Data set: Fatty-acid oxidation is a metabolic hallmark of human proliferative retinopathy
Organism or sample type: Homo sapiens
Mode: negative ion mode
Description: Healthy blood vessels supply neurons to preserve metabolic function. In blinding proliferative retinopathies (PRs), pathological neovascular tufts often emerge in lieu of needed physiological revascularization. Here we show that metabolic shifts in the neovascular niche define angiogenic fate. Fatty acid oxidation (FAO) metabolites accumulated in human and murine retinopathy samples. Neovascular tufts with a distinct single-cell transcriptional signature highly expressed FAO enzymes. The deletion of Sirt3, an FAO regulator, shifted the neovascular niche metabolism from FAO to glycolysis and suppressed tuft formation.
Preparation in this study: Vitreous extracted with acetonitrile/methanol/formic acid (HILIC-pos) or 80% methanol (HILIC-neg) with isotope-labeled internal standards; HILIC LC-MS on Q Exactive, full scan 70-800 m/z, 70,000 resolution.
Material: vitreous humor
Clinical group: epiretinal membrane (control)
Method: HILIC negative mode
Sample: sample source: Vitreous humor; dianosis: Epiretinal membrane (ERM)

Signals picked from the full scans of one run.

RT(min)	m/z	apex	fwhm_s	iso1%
7.67	172.951	2.4e5	6	-
7.67	89.024	1.8e6	2	-
7.67	105.019	1.6e6	3	-
7.67	156.944	4.7e5	67	-
7.68	118.999	1.5e6	6	-
7.69	115.004	1.3e6	6	-
7.69	147.030	9.5e5	3	-
7.69	87.009	6.1e5	8	-
7.69	100.988	5.1e5	3	-
7.70	118.999	1.5e6	2	-
7.70	212.086	3.1e5	95	-
7.70	141.020	2.5e5	1	-
7.71	129.019	9.6e5	5	-
7.71	166.044	5.0e5	6	-
7.71	172.950	2.7e5	7	-
7.71	205.072	1.9e5	8	-
7.71	175.036	2.1e5	13	-
7.71	100.988	5.3e5	2	-
7.71	85.029	3.1e5	7	-
7.72	105.019	1.7e6	2	4
7.72	89.024	1.6e6	1	-
7.74	155.947	6.3e5	19	-
7.74	76.970	1.9e6	2	-
7.74	95.980	5.1e5	24	-
7.74	133.014	3.0e5	3	-
7.74	90.986	1.8e5	75	-
7.75	89.024	1.8e6	3	-
7.75	108.996	1.1e6	5	-
7.77	142.999	2.2e5	1	-
7.78	105.019	1.7e6	2	-
7.78	117.019	7.5e5	3	-
7.78	175.035	2.4e5	11	-
7.78	497.313	2.1e5	87	-
7.78	127.001	5.8e5	5	-
7.78	115.004	1.0e6	4	-
7.79	108.996	1.1e6	1	-
7.79	554.372	2.8e5	193	-
7.80	213.075	2.0e5	9	-
7.81	108.996	9.6e5	2	-
7.82	172.952	2.7e5	5	-
7.84	115.004	8.9e5	1	-
7.85	88.988	7.7e5	1	-
7.85	127.001	4.1e5	2	-
7.85	89.024	1.6e6	2	-
7.85	103.004	3.7e5	31	-
7.86	105.019	1.6e6	4	-
7.87	101.024	5.3e5	11	-
7.87	133.014	3.2e5	17	-
7.87	99.045	1.8e5	6	-
7.87	171.067	1.8e6	5	8
7.87	105.019	1.7e6	3	-
7.87	155.947	6.4e5	7	-
7.87	143.035	3.4e5	6	-
7.87	132.996	2.3e5	3	-
7.88	127.077	3.8e5	5	-
7.88	178.963	1.9e5	5	-
7.88	216.909	1.7e5	3	-
7.88	89.024	1.7e6	2	-
7.88	98.956	6.8e5	3	-
7.88	172.951	2.9e5	11	-
7.88	118.942	2.0e5	5	-
7.89	115.004	9.2e5	3	-
7.89	145.014	4.9e5	17	-
7.89	194.928	1.7e5	3	-
7.89	212.065	3.1e5	53	-
7.91	108.996	1.0e6	6	-
7.93	132.996	2.7e5	102	-
7.93	88.988	1.6e6	3	-
7.93	172.950	2.7e5	5	-
7.93	175.037	2.1e5	12	-
7.96	89.024	1.7e6	4	-
7.96	166.015	2.3e5	6	-
7.96	105.019	1.6e6	2	-
7.96	172.951	2.8e5	4	-
7.96	122.025	2.0e5	4	-
7.96	155.947	6.6e5	2	-
7.97	213.075	2.2e5	3	-
7.98	172.950	3.1e5	4	-
7.99	89.024	1.6e6	1	-
8.00	105.019	1.7e6	5	-
8.00	115.004	7.2e5	3	-
8.00	127.001	5.3e5	7	-
8.00	117.019	6.0e5	6	-
8.00	142.999	2.2e5	2	-
8.02	175.035	2.3e5	11	-
8.02	213.075	2.2e5	2	-
8.03	116.929	2.3e5	18	-
8.05	127.001	4.5e5	8	-
8.05	108.996	9.5e5	1	-
8.05	175.037	1.8e5	2	-
8.07	254.982	2.3e5	5	-
8.07	89.024	1.6e6	1	4
8.07	117.019	6.3e5	34	-
8.08	172.950	2.8e5	7	-
8.09	89.024	1.7e6	4	-
8.09	155.947	6.8e5	8	-
8.09	108.996	9.5e5	2	-
8.10	175.036	2.1e5	4	-
8.12	116.929	2.3e5	6	-
8.13	213.075	2.1e5	8	-
